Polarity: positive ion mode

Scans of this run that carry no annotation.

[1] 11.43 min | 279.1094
|m/z (Th)|abundance %|
|:-:|:-:|
|149.0224|100|
|279.1082|72|
|219.0570|52|
|178.9986|32|
|136.9535|31|
|203.0045|31|
|129.0729|28|
|153.9522|25|
|201.0463|25|
|236.0407|23|
|176.9834|22|
|132.9960|20|
|219.0843|17|
|154.0782|16|

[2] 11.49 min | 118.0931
|m/z (Th)|abundance %|
|:-:|:-:|
|118.0965|100|
|105.0396|26|
|102.0535|23|
|115.9627|22|
|96.0078|16|

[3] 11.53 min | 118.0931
|m/z (Th)|abundance %|
|:-:|:-:|
|112.0482|100|
|96.0183|94|
|113.9652|79|
|75.9245|74|
|89.9042|65|
|76.9309|41|

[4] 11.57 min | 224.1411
|m/z (Th)|abundance %|
|:-:|:-:|
|165.0566|100|
|91.0545|54|
|121.0649|51|
|93.0718|38|
|119.0474|17|
|103.0534|12|
|177.9551|11|
|107.0479|7|
|164.1205|7|
|163.0847|7|
|188.0462|7|
|122.0780|6|
|149.0343|6|
|167.0873|6|

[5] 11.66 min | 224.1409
|m/z (Th)|abundance %|
|:-:|:-:|
|165.0556|100|
|93.0698|61|
|91.0552|40|
|121.0659|31|
|119.0509|17|
|120.0567|10|
|166.0569|9|
|218.9164|7|
|167.0616|7|
|126.0783|6|
|149.9702|6|
|179.0623|6|
|201.9778|6|
|198.9931|6|

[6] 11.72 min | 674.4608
|m/z (Th)|abundance %|
|:-:|:-:|
|185.0967|100|
|186.1049|36|
|230.0932|34|
|185.1163|18|
|542.9770|11|
|126.0259|9|
|672.4224|8|
|366.8174|7|
|656.9651|6|
|157.0654|6|
|293.0656|6|
|532.9537|6|
|261.9905|6|
|312.1243|6|

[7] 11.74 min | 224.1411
|m/z (Th)|abundance %|
|:-:|:-:|
|165.0566|100|
|91.0540|65|
|93.0701|51|
|121.0667|45|
|79.0540|14|
|222.1177|11|
|84.9599|11|
|93.0841|10|
|155.9765|7|
|172.9495|6|
|212.0181|6|
|131.0878|6|
|165.9692|6|
|217.8802|6|

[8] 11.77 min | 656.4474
|m/z (Th)|abundance %|
|:-:|:-:|
|612.4284|100|
|612.4073|55|
|189.0912|41|
|127.0313|35|
|267.1805|35|
|614.7773|35|
|401.1406|30|
|529.9028|30|
|285.1081|28|
|118.0874|28|
|554.3364|26|
|476.3506|25|
|640.7671|25|
|261.8418|25|

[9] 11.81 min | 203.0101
|m/z (Th)|abundance %|
|:-:|:-:|
|84.9597|100|
|113.9651|38|
|130.9774|30|
|165.0514|25|
|147.0172|23|
|149.0100|23|
|182.1544|23|
|87.0433|23|
|140.9539|22|
|187.9685|21|
|176.9810|20|
|128.0004|19|
|138.0556|18|
|148.9820|18|

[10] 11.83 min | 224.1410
|m/z (Th)|abundance %|
|:-:|:-:|
|165.0557|100|
|195.0909|74|
|121.0630|53|
|91.0544|49|
|93.0687|49|
|93.0756|36|
|169.0326|33|
|196.9743|22|
|207.0935|18|
|209.0107|18|
|121.0728|17|
|103.0660|16|
|194.0842|13|
|151.0234|12|

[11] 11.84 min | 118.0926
|m/z (Th)|abundance %|
|:-:|:-:|
|92.9118|100|
|114.0453|92|
|112.0547|89|
|100.0744|86|
|87.1019|76|
|75.9258|62|
|95.1234|32|
|107.8922|27|

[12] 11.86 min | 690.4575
|m/z (Th)|abundance %|
|:-:|:-:|
|201.0915|100|
|183.0835|30|
|202.0992|19|
|201.1102|18|
|646.4282|18|
|201.1133|17|
|629.4224|9|
|184.1087|8|
|245.0821|8|
|628.3976|7|
|246.0951|6|
|184.0845|6|
|118.0851|6|
|203.0939|5|

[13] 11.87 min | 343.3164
|m/z (Th)|abundance %|
|:-:|:-:|
|240.2331|100|
|241.2377|26|
|240.2613|11|
|201.0940|7|
|201.0984|5|
|201.0908|4|

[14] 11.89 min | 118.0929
|m/z (Th)|abundance %|
|:-:|:-:|
|106.9418|100|
|86.0961|85|
|116.0419|81|
|105.0412|73|
|99.8938|46|
|105.9846|46|

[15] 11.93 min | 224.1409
|m/z (Th)|abundance %|
|:-:|:-:|
|165.0543|100|
|91.0549|65|
|121.0659|42|
|166.0578|30|
|93.0726|25|
|155.9771|15|
|178.1265|15|
|171.0154|13|
|107.0511|11|
|206.1126|11|
|177.9558|9|
|196.9775|9|
|104.0832|9|
|103.0553|9|

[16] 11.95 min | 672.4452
|m/z (Th)|abundance %|
|:-:|:-:|
|628.4166|100|
|610.4023|76|
|629.4157|58|
|611.4106|27|
|201.0913|26|
|118.0840|17|
|630.3951|12|
|630.4188|10|
|631.4070|9|
|670.3814|8|
|319.1178|8|
|168.0625|7|
|184.0757|7|
|143.0287|6|

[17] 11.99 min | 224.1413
|m/z (Th)|abundance %|
|:-:|:-:|
|91.0534|100|
|165.0569|94|
|121.0642|64|
|93.0698|54|
|165.0690|37|
|92.0638|22|
|207.0876|20|
|132.9584|19|
|166.0500|16|
|166.0592|15|
|177.9582|15|
|91.0721|13|
|103.0534|13|
|89.0326|12|

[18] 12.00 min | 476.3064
|m/z (Th)|abundance %|
|:-:|:-:|
|335.2549|100|
|136.0655|36|
|192.1322|34|
|226.9201|32|
|429.7772|27|
|289.1062|24|
|366.8761|23|
|461.2798|23|
|335.3678|23|
|401.2633|23|
|184.0726|22|
|339.9614|22|
|430.2566|22|
|119.0926|21|

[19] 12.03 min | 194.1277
|m/z (Th)|abundance %|
|:-:|:-:|
|135.0446|100|
|107.0498|45|
|133.0640|28|
|105.0703|14|
|136.0464|13|
|171.9466|13|
|192.1368|11|
|149.0212|7|
|167.9650|7|
|155.0078|7|
|72.9378|6|
|108.9106|6|
|170.0068|6|
|176.0617|6|

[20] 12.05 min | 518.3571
|m/z (Th)|abundance %|
|:-:|:-:|
|335.2578|100|
|96.0873|45|
|178.1325|45|
|450.7992|39|
|336.2631|36|
|516.2858|36|
|401.8716|30|
|327.9245|26|
|184.0871|25|
|250.9396|25|
|329.0232|25|
|185.1021|24|
|255.9330|24|
|106.0713|23|

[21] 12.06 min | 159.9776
|m/z (Th)|abundance %|
|:-:|:-:|
|148.9615|100|
|116.9730|64|
|133.9709|28|
|132.9893|26|
|118.9907|23|
|93.0712|22|
|102.0906|20|
|117.9610|20|
|131.9762|20|
|131.9990|20|
|136.0574|20|
|127.9398|18|
|158.1551|14|
|72.9202|9|

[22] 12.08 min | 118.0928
|m/z (Th)|abundance %|
|:-:|:-:|
|85.9442|100|
|89.9115|93|
|97.0034|52|
|88.9329|44|
|105.9232|33|
|71.0139|22|

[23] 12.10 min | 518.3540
|m/z (Th)|abundance %|
|:-:|:-:|
|335.2568|100|
|184.0754|58|
|335.2772|55|
|336.2722|41|
|518.3542|41|
|118.0865|39|
|124.9986|39|
|415.2248|32|
|98.9855|25|
|178.1233|23|
|299.9984|22|
|117.0682|21|
|106.0571|21|
|244.9952|21|

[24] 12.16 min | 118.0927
|m/z (Th)|abundance %|
|:-:|:-:|
|93.9609|100|
|105.0365|97|
|92.9457|94|
|88.0445|91|
|113.9652|88|
|84.9381|61|
|73.9987|45|
|79.9159|42|
|72.0158|33|
|112.9916|21|

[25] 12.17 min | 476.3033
|m/z (Th)|abundance %|
|:-:|:-:|
|335.2642|100|
|229.1510|43|
|395.9666|34|
|443.7737|34|
|183.0335|32|
|226.9249|31|
|211.9245|31|
|178.1192|30|
|216.8939|30|
|366.8996|30|
|373.8582|30|
|386.9290|30|
|399.8998|30|
|104.1050|29|

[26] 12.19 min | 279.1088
|m/z (Th)|abundance %|
|:-:|:-:|
|149.0240|100|
|176.9836|57|
|176.9959|49|
|173.0510|35|
|178.9935|29|
|219.0658|29|
|238.0623|26|
|219.0541|21|
|177.9905|19|
|201.0464|18|
|136.9516|16|
|158.9762|15|
|203.0047|15|
|236.0323|15|

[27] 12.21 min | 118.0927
|m/z (Th)|abundance %|
|:-:|:-:|
|105.0405|100|
|100.9492|44|
|105.0584|44|
|99.9474|39|
|87.0147|34|
|111.9883|28|
|104.0254|27|
|88.8882|14|
|87.0019|11|
|87.0319|11|

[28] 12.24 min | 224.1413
|m/z (Th)|abundance %|
|:-:|:-:|
|165.0567|100|
|91.0553|58|
|121.0610|45|
|93.0706|25|
|132.9646|13|
|77.0396|11|
|161.9665|11|
|119.0683|11|
|182.9383|8|
|102.9881|7|
|163.0359|7|
|209.0174|7|
|138.9817|7|
|119.0492|6|

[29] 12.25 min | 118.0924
|m/z (Th)|abundance %|
|:-:|:-:|
|105.0395|100|
|77.9250|34|
|115.9644|25|
|98.9825|22|
|111.8603|17|
|114.1091|12|

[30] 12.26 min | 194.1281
|m/z (Th)|abundance %|
|:-:|:-:|
|135.0444|100|
|107.0494|88|
|105.0671|24|
|133.0628|22|
|106.0736|17|
|108.0546|14|
|134.0676|12|
|149.9606|12|
|103.0534|11|
|136.0486|10|
|138.0646|10|
|150.1146|10|
|187.9832|9|
|108.9602|9|

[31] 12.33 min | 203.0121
|m/z (Th)|abundance %|
|:-:|:-:|
|84.9603|100|
|160.9724|37|
|132.9646|29|
|183.0087|28|
|114.9528|25|
|119.9797|23|
|137.9531|23|
|125.9890|21|
|133.9816|21|
|158.9743|21|
|156.9906|20|
|176.9953|19|
|100.9692|18|
|134.9703|18|

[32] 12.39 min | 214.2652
|m/z (Th)|abundance %|
|:-:|:-:|
|148.9661|100|
|159.0322|100|
|129.9510|86|
|168.1000|78|
|190.9902|78|
|117.9710|76|
|105.0537|73|
|192.9160|73|
|86.0677|68|
|105.9405|59|
|101.9422|57|
|171.9404|51|
|122.9116|43|
|171.9303|43|

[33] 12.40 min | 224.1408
|m/z (Th)|abundance %|
|:-:|:-:|
|93.0691|100|
|165.0537|77|
|149.0245|54|
|91.0560|50|
|121.0655|40|
|114.9550|17|
|119.0528|17|
|121.0381|16|
|93.0824|13|
|166.0530|13|
|91.0692|12|
|145.0084|9|
|191.0072|9|
|163.0359|9|

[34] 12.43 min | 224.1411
|m/z (Th)|abundance %|
|:-:|:-:|
|165.0560|100|
|149.0230|94|
|91.0541|69|
|93.0704|58|
|121.0647|37|
|224.1440|23|
|103.0539|22|
|155.9763|15|
|200.9738|14|
|166.0582|14|
|177.0589|14|
|150.0302|13|
|94.0730|12|
|121.0725|11|

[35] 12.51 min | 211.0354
|m/z (Th)|abundance %|
|:-:|:-:|
|193.0155|100|
|164.1186|25|
|165.0180|24|
|165.0672|24|
|139.0322|23|
|81.0696|22|
|89.0615|22|
|101.9437|22|
|149.1352|22|
|151.0425|22|
|176.9993|22|
|196.2429|22|
|175.0212|21|
|193.0032|21|

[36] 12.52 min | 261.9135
|m/z (Th)|abundance %|
|:-:|:-:|
|159.9739|100|
|136.9537|72|
|153.9556|65|
|181.9892|47|
|150.9681|44|
|219.8780|41|
|177.9629|40|
|199.0209|40|
|162.0119|38|
|177.9883|36|
|226.8960|35|
|220.0549|28|
|198.0334|27|
|176.9586|27|

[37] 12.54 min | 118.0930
|m/z (Th)|abundance %|
|:-:|:-:|
|105.0392|100|
|96.0169|37|
|108.0035|36|
|116.0683|35|
|74.9393|27|
|83.9310|26|
|97.1271|17|
|105.0004|15|
|105.0882|11|
|96.9989|10|

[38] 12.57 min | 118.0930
|m/z (Th)|abundance %|
|:-:|:-:|
|102.0566|100|
|114.9774|96|

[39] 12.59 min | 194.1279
|m/z (Th)|abundance %|
|:-:|:-:|
|135.0432|100|
|105.0683|36|
|107.0486|26|
|136.0481|18|
|79.0575|11|
|133.0643|11|
|77.0397|9|
|113.0388|9|
|143.0609|8|
|123.9678|8|
|177.0869|8|
|89.0427|8|
|136.0717|8|
|138.0664|7|

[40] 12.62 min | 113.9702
|m/z (Th)|abundance %|
|:-:|:-:|
|107.0162|100|
|108.9554|48|
|107.0068|41|
|86.9419|29|
|108.1245|22|
|90.9757|20|
|98.0071|17|
|110.0238|17|
|85.9939|14|

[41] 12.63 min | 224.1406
|m/z (Th)|abundance %|
|:-:|:-:|
|91.0538|100|
|93.0685|83|
|165.0561|80|
|121.0658|71|
|118.0840|33|
|119.0509|26|
|177.9599|25|
|114.9455|24|
|117.9337|23|
|178.1221|20|
|200.9827|18|
|103.0534|18|
|92.0638|17|
|132.9682|17|

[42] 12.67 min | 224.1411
|m/z (Th)|abundance %|
|:-:|:-:|
|165.0541|100|
|93.0691|59|
|91.0533|43|
|121.0637|42|
|119.0492|21|
|149.0210|13|
|166.0544|12|
|114.9577|12|
|163.0713|12|
|161.9782|11|
|161.9645|9|
|187.1760|9|
|116.9710|9|
|155.9718|8|

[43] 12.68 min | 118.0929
|m/z (Th)|abundance %|
|:-:|:-:|
|105.0365|100|
|101.9375|30|
|111.9672|27|
|103.9520|24|
|104.9518|22|
|74.0106|12|

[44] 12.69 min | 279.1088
|m/z (Th)|abundance %|
|:-:|:-:|
|219.0578|100|
|149.0266|45|
|178.9997|41|
|121.0283|32|
|220.0594|29|
|176.9865|25|
|173.0528|24|
|153.9586|24|
|177.9792|23|
|201.0474|23|
|133.0201|20|
|149.0415|20|
|171.0394|20|
|238.0457|20|

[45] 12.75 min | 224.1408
|m/z (Th)|abundance %|
|:-:|:-:|
|165.0566|100|
|91.0542|78|
|121.0655|65|
|93.0671|55|
|132.9604|31|
|155.9711|26|
|93.0729|25|
|103.0553|20|
|92.0598|19|
|165.0678|17|
|121.0771|15|
|94.0723|13|
|165.0809|10|
|111.9834|9|

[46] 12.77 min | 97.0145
|m/z (Th)|abundance %|
|:-:|:-:|
|74.7367|100|
|82.0484|100|

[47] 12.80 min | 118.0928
|m/z (Th)|abundance %|
|:-:|:-:|
|112.0466|100|
|110.9877|91|
|115.9644|78|
|112.9575|69|
|89.9623|66|
|113.9636|66|

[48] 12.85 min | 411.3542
|m/z (Th)|abundance %|
|:-:|:-:|
|393.3206|100|
|308.8854|58|
|354.8173|45|
|285.1763|42|
|373.8286|38|
|390.9201|38|
|192.9121|36|
|394.3103|33|
|287.2300|32|
|387.7998|30|
|184.1142|29|
|388.8043|29|
|105.0678|28|
|211.9513|28|

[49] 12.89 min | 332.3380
|m/z (Th)|abundance %|
|:-:|:-:|
|296.2925|100|
|314.3040|87|
|315.3094|58|
|286.8819|51|
|268.3063|49|
|297.2948|31|
|218.8621|29|
|192.9150|28|
|206.9510|28|
|226.8848|27|
|192.9593|26|
|284.8849|26|
|218.8730|25|
|266.8807|25|

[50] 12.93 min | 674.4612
|m/z (Th)|abundance %|
|:-:|:-:|
|246.0894|100|
|202.0997|70|
|638.3990|55|
|201.0946|49|
|594.4106|40|
|184.0890|39|
|118.0879|20|
|674.4670|19|
|630.4216|17|
|576.3968|17|
|612.4208|14|
|639.4024|14|
|143.0249|13|
|577.4003|12|

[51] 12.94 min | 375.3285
|m/z (Th)|abundance %|
|:-:|:-:|
|157.0975|100|
|194.1036|81|
|194.9584|79|
|235.1535|77|
|210.1398|74|
|236.1557|66|
|193.0989|64|
|195.1101|61|
|257.1172|59|
|219.1158|57|
|281.9879|57|
|249.1621|55|
|142.0808|54|
|142.9950|52|

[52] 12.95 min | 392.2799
|m/z (Th)|abundance %|
|:-:|:-:|
|149.0213|100|
|375.3096|55|
|110.0692|42|
|376.3112|41|
|276.2708|40|
|235.1506|32|
|350.8893|30|
|328.8871|28|
|330.8138|28|
|347.8820|28|
|325.8218|24|
|209.8895|23|
|167.0357|22|
|249.1718|21|

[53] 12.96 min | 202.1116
|m/z (Th)|abundance %|
|:-:|:-:|
|84.9603|100|
|133.9896|85|
|132.9593|50|
|132.9859|46|
|133.9745|43|
|132.9673|39|
|161.9732|39|
|159.9699|38|
|131.9815|31|
|163.9402|29|
|108.9506|28|
|149.0941|27|
|149.9833|26|
|91.9669|25|

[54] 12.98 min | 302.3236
|m/z (Th)|abundance %|
|:-:|:-:|
|284.2949|100|
|285.2985|20|
|266.2845|19|
|259.8963|8|
|254.2796|7|
|97.1022|7|
|113.0608|7|
|253.8751|7|
|251.9154|6|
|276.8951|6|
|268.9013|6|
|202.9022|6|
|253.8877|5|
|254.3051|5|

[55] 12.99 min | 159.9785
|m/z (Th)|abundance %|
|:-:|:-:|
|116.9712|100|
|148.9629|67|
|149.9646|24|
|84.9720|23|
|117.9610|20|
|129.9807|20|
|148.9820|20|
|149.9852|20|
|150.9579|20|
|117.9760|18|
|151.9904|18|
|132.9823|16|
|128.0385|15|
|151.9998|14|

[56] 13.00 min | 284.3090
|m/z (Th)|abundance %|
|:-:|:-:|
|261.8893|100|
|261.8998|95|
|233.8998|90|
|279.9055|88|
|228.8944|52|
|92.9530|48|
|235.8994|43|
|208.8791|38|
|134.9846|31|
|118.9473|30|
|135.1127|30|
|210.0390|30|
|211.8911|30|
|267.9008|29|

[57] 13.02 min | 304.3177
|m/z (Th)|abundance %|
|:-:|:-:|
|212.2396|100|
|91.0549|57|
|91.0646|29|
|284.2962|21|
|281.9024|19|
|254.2985|16|
|256.8881|15|
|258.8792|14|
|266.2848|14|
|210.9315|13|
|192.9147|13|
|189.9276|10|
|276.8721|10|
|205.9217|9|

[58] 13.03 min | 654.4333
|m/z (Th)|abundance %|
|:-:|:-:|
|610.4194|100|
|610.4021|77|
|592.3914|65|
|611.4068|39|
|612.3961|33|
|184.0746|32|
|592.3723|29|
|593.3878|25|
|331.1182|23|
|551.3295|22|
|590.3851|21|
|171.0809|20|
|173.0941|18|
|143.0240|15|

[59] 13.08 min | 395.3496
|m/z (Th)|abundance %|
|:-:|:-:|
|199.1485|100|
|279.9001|98|
|330.8167|98|
|363.8238|93|
|218.8741|89|
|184.0735|82|
|333.8319|79|
|378.3203|77|
|377.3234|75|
|329.8814|72|
|166.0954|68|
|192.8765|68|
|246.1010|65|
|340.9727|65|

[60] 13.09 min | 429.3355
|m/z (Th)|abundance %|
|:-:|:-:|
|383.3265|100|
|383.2983|90|
|328.8181|87|
|155.0098|63|
|354.6530|53|
|366.2724|47|
|196.0457|46|
|370.7450|46|
|84.9565|45|
|204.0128|45|
|181.8715|44|
|258.9665|44|
|323.2371|44|
|274.8356|42|

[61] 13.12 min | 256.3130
|m/z (Th)|abundance %|
|:-:|:-:|
|233.8994|100|
|215.8904|69|
|133.0829|65|
|117.9603|57|
|248.8992|50|
|235.8957|48|
|230.8870|47|
|251.9119|45|
|174.8957|43|
|95.0876|40|
|190.9619|39|
|217.8861|39|
|133.9789|38|
|246.9044|37|

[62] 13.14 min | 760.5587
|m/z (Th)|abundance %|
|:-:|:-:|
|575.5094|100|
|576.5201|19|
|224.1302|18|
|577.5061|15|
|576.5010|15|
|313.2745|13|
|577.4997|10|
|302.1490|7|
|350.2614|7|
|509.2658|7|
|498.2744|7|
|662.7756|7|
|161.1318|6|
|552.8778|6|

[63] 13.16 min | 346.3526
|m/z (Th)|abundance %|
|:-:|:-:|
|328.3208|100|
|310.3124|91|
|311.3106|17|
|329.3242|13|
|310.3444|10|
|298.3167|7|
|293.2873|7|
|328.3509|6|
|329.3119|6|
|280.3014|5|

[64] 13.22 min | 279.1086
|m/z (Th)|abundance %|
|:-:|:-:|
|149.0216|100|
|219.0552|77|
|173.0527|33|
|218.0091|23|
|121.0374|21|
|176.9874|20|
|176.9770|19|
|149.0391|18|
|171.0283|18|
|134.9899|16|
|183.0377|13|
|258.8827|13|
|172.9576|12|
|195.8593|12|

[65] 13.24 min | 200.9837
|m/z (Th)|abundance %|
|:-:|:-:|
|116.9711|100|
|84.9601|93|
|132.9668|83|
|151.9863|70|
|133.9706|49|
|159.9770|32|
|177.0271|32|
|189.9614|32|
|102.9773|30|
|167.0754|29|
|143.9687|26|
|157.1671|26|
|182.1523|25|
|133.9851|24|

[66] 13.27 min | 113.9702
|m/z (Th)|abundance %|
|:-:|:-:|
|107.0129|100|
|98.0094|73|
|99.0023|36|
|106.9498|35|
|100.0316|33|
|90.9494|16|

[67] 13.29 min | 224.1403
|m/z (Th)|abundance %|
|:-:|:-:|
|165.0534|100|
|93.0709|49|
|91.0547|44|
|121.0669|30|
|116.9694|16|
|114.9561|15|
|177.9612|15|
|148.9577|13|
|161.9724|11|
|166.0600|11|
|163.0680|11|
|149.0269|10|
|140.9997|8|
|119.0492|8|

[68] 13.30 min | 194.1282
|m/z (Th)|abundance %|
|:-:|:-:|
|135.0439|100|
|107.0469|44|
|133.0661|30|
|89.0398|13|
|105.0704|13|
|153.9342|12|
|123.9705|9|
|136.0510|9|
|92.9015|8|
|95.0473|8|
|192.1450|8|
|91.0648|8|
|143.9761|8|
|90.0465|7|

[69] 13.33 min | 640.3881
|m/z (Th)|abundance %|
|:-:|:-:|
|337.2732|100|
|556.3004|89|
|188.0932|86|
|604.3218|42|
|152.0702|41|
|184.0777|40|
|140.0659|28|
|587.3253|25|
|318.0781|22|
|170.0827|22|
|118.0941|21|
|604.3524|20|
|321.9476|19|
|453.2044|19|

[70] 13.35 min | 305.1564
|m/z (Th)|abundance %|
|:-:|:-:|
|193.0138|100|
|165.0200|13|
|194.0171|13|
|211.0254|10|
|109.0279|8|
|137.0225|7|
|113.0606|5|

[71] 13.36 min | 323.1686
|m/z (Th)|abundance %|
|:-:|:-:|
|193.0131|100|
|305.1391|63|
|165.0184|25|
|211.0258|14|
|137.0226|13|
|109.0281|13|
|306.1412|12|
|305.1658|6|
|194.0182|5|

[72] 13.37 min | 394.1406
|m/z (Th)|abundance %|
|:-:|:-:|
|125.1318|100|
|269.1850|100|
|231.1738|93|
|155.0123|91|
|377.3261|89|
|258.9764|85|
|209.8927|75|
|212.9718|74|
|297.8657|58|
|325.2558|55|
|237.1654|53|
|211.1525|49|
|322.8299|49|
|253.1938|47|

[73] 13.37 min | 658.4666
|m/z (Th)|abundance %|
|:-:|:-:|
|246.0883|100|
|202.0987|89|
|184.0760|64|
|184.0902|52|
|201.0952|40|
|305.1432|37|
|203.0992|30|
|232.8878|28|
|184.1703|25|
|323.1471|25|
|436.9047|24|
|211.8711|21|
|216.9909|21|
|408.8331|21|

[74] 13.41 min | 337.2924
|m/z (Th)|abundance %|
|:-:|:-:|
|305.1481|100|
|193.0104|43|
|288.8788|37|
|305.1279|36|
|290.8841|31|
|149.0269|26|
|105.0679|25|
|288.8687|25|
|238.8783|24|
|236.8738|24|
|229.1209|23|
|219.8779|22|
|294.1831|22|
|177.1623|22|

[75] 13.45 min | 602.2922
|m/z (Th)|abundance %|
|:-:|:-:|
|322.0146|100|
|584.2440|77|
|268.0009|56|
|283.9960|37|
|585.2535|30|
|585.2427|29|
|86.0969|26|
|268.0203|23|
|184.0706|20|
|561.0493|19|
|216.9773|17|
|210.9409|16|
|102.0922|15|
|184.0834|15|

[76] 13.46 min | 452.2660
|m/z (Th)|abundance %|
|:-:|:-:|
|184.0747|100|
|125.0003|13|
|186.0799|11|
|207.0031|11|
|185.0727|11|
|220.8907|9|
|375.7758|8|
|361.8968|8|
|304.8302|7|
|414.3114|7|
|404.9300|7|
|409.0807|7|
|418.8418|7|
|369.8230|7|

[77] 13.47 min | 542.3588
|m/z (Th)|abundance %|
|:-:|:-:|
|483.2524|100|
|313.2766|94|
|461.2503|91|
|443.3131|85|
|382.8135|74|
|173.1429|69|
|335.8446|69|
|462.9977|67|
|390.8748|65|
|436.1909|65|
|146.0685|63|
|331.0311|63|
|363.8127|63|
|477.7551|63|

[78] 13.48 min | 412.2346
|m/z (Th)|abundance %|
|:-:|:-:|
|184.0730|100|
|269.1811|40|
|319.8213|32|
|392.1833|19|
|394.3212|18|
|391.2078|17|
|370.1361|16|
|362.8398|16|
|374.1721|16|
|395.3222|15|
|269.9192|15|
|309.8331|15|
|394.3039|15|
|95.0861|13|

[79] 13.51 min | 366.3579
|m/z (Th)|abundance %|
|:-:|:-:|
|307.2644|100|
|308.2654|29|
|99.0433|10|
|307.3031|6|
|288.8763|5|
|308.3100|5|
|282.7901|5|
|129.0594|4|

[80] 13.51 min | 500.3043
|m/z (Th)|abundance %|
|:-:|:-:|
|457.2351|100|
|439.2282|25|
|195.0066|11|
|402.8985|10|
|120.9696|10|
|432.7344|10|
|457.2706|10|
|337.2719|9|
|178.1240|8|
|104.1019|7|
|142.0502|6|
|215.0874|6|
|266.9171|6|
|297.9762|6|

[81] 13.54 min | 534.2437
|m/z (Th)|abundance %|
|:-:|:-:|
|473.1607|100|
|184.0738|63|
|430.7357|27|
|486.5551|27|
|354.9513|25|
|414.9504|23|
|472.7743|23|
|475.1571|23|
|329.3565|22|
|373.7192|22|
|221.0894|22|
|304.8329|22|
|456.8847|22|
|494.3831|22|

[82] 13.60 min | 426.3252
|m/z (Th)|abundance %|
|:-:|:-:|
|328.3224|100|
|329.3214|20|
|310.3195|12|
|310.3050|7|
|311.3190|5|
|149.1322|5|
|328.3811|5|
|360.8156|4|
|365.7985|4|

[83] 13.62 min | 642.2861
|m/z (Th)|abundance %|
|:-:|:-:|
|288.9813|100|
|391.1736|100|
|206.0579|98|
|305.9802|98|
|184.0747|93|
|86.0954|78|
|634.3855|73|
|237.8910|71|
|401.7235|71|
|184.0636|69|
|624.2404|69|
|360.3269|67|
|545.3090|65|
|104.1066|64|

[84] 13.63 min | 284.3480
|m/z (Th)|abundance %|
|:-:|:-:|
|251.9102|100|
|279.9039|94|
|261.8933|67|
|228.8916|54|
|238.8786|49|
|256.8910|47|
|148.9583|43|
|233.9027|41|
|246.9047|41|
|261.9129|37|
|256.9117|33|
|238.9191|30|
|258.8968|29|
|234.8954|24|

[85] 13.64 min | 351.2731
|m/z (Th)|abundance %|
|:-:|:-:|
|286.8846|100|
|271.8992|49|
|219.8809|48|
|231.9162|45|
|277.2216|42|
|347.8925|37|
|285.1117|34|
|288.8864|34|
|290.1874|32|
|307.9976|31|
|200.8894|30|
|235.9206|30|
|252.9734|29|
|175.0213|28|

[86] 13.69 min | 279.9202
|m/z (Th)|abundance %|
|:-:|:-:|
|149.0230|100|
|219.0540|63|
|255.9127|23|
|201.0479|19|
|226.8963|19|
|173.0477|18|
|236.8960|16|
|201.0705|15|
|215.0829|14|
|159.1153|13|
|173.0603|13|
|136.1128|12|
|241.8616|12|
|245.8946|12|

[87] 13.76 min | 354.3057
|m/z (Th)|abundance %|
|:-:|:-:|
|103.0760|100|
|163.1347|32|
|119.0767|25|
|133.9703|24|
|218.8834|22|
|288.8756|21|
|253.9015|20|
|310.9544|20|
|242.8888|19|
|226.8913|17|
|250.9639|17|
|246.9013|16|
|227.0241|15|
|286.8867|15|

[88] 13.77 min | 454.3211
|m/z (Th)|abundance %|
|:-:|:-:|
|313.2743|100|
|314.2794|15|
|282.2791|11|
|393.2467|9|
|436.2861|7|
|216.0620|7|
|313.3182|5|

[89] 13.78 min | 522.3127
|m/z (Th)|abundance %|
|:-:|:-:|
|337.2737|100|
|184.0734|36|
|520.3321|24|
|520.3505|15|
|338.2773|13|
|104.1063|7|
|502.3367|5|
|193.1561|4|
|95.0854|4|

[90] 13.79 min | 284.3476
|m/z (Th)|abundance %|
|:-:|:-:|
|261.8945|100|
|279.8990|62|
|233.8991|57|
|238.8813|42|
|116.9727|41|
|256.8878|40|
|279.9121|37|
|251.9097|35|
|228.8897|35|
|228.8862|29|
|148.9725|25|
|281.8972|23|
|240.8717|22|
|244.9591|22|

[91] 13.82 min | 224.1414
|m/z (Th)|abundance %|
|:-:|:-:|
|165.0559|100|
|93.0682|36|
|91.0538|20|
|148.9640|18|
|121.0664|14|
|114.9558|12|
|163.0781|12|
|116.9730|12|
|156.9753|12|
|92.0522|11|
|132.9655|10|
|163.0397|9|
|143.9596|9|
|153.9576|9|
